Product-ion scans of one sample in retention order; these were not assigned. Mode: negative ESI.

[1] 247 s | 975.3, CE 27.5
487.3 999
567.3 356

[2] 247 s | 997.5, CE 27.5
589.2 999
509.3 272
590.3 74

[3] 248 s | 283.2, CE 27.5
221.2 999
265.1 653
222.2 116
266.2 75

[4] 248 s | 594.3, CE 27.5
576.2 999
496.3 551
514.3 338
577.3 288
497.3 143
515.4 125

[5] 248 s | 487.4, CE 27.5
469.4 999
324.3 982
468.6 829
444.3 803
412.1 490
359.5 427
443.3 388
326.2 375
470.4 325
323.4 310
319.0 299
473.3 273
384.4 246
450.3 244
419.2 179
194.2 179
325.3 174
457.5 164
401.3 162
442.5 154
348.0 137
285.2 129
413.4 122
426.3 116
466.2 108
226.3 106
459.4 105
398.0 100
361.4 99
339.4 98
454.3 96
248.8 94
372.4 93
362.9 92
456.6 88
345.2 82

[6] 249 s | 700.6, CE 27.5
686.3 999
676.1 826
685.7 533
679.9 157
676.9 138
680.9 58
682.1 55
688.6 46
684.9 46
671.3 44

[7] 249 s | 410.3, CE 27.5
392.2 999
281.1 770
393.2 204
128.0 178
282.3 147
366.3 109

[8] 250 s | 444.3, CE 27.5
426.2 999
400.3 555
315.2 524
128.0 391
146.0 314
427.1 230
314.3 207
271.2 175
316.2 144
401.3 131
354.2 69
382.2 60

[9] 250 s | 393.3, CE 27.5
313.2 999
314.3 209

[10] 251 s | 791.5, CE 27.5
766.8 999
776.5 288
777.1 175
770.7 60

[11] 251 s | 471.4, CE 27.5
396.3 999
427.4 595
352.3 497
453.4 470
409.3 450
356.3 310
397.3 273
357.3 174
454.4 129
428.5 124
410.4 117
339.3 109
353.3 103
414.5 79
452.8 68
425.6 49
340.4 42
380.6 41

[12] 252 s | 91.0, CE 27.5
90.9 999
59.0 49
71.0 41
89.0 23

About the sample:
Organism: Rattus norvegicus
Mass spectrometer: Thermo Q Exactive Orbitrap
Method: negative mode, reversed phase C18-PFP
Material: brain tissue
Sample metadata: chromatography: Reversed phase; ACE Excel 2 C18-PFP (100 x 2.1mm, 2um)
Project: Cocaine administration and withdrawal
Repository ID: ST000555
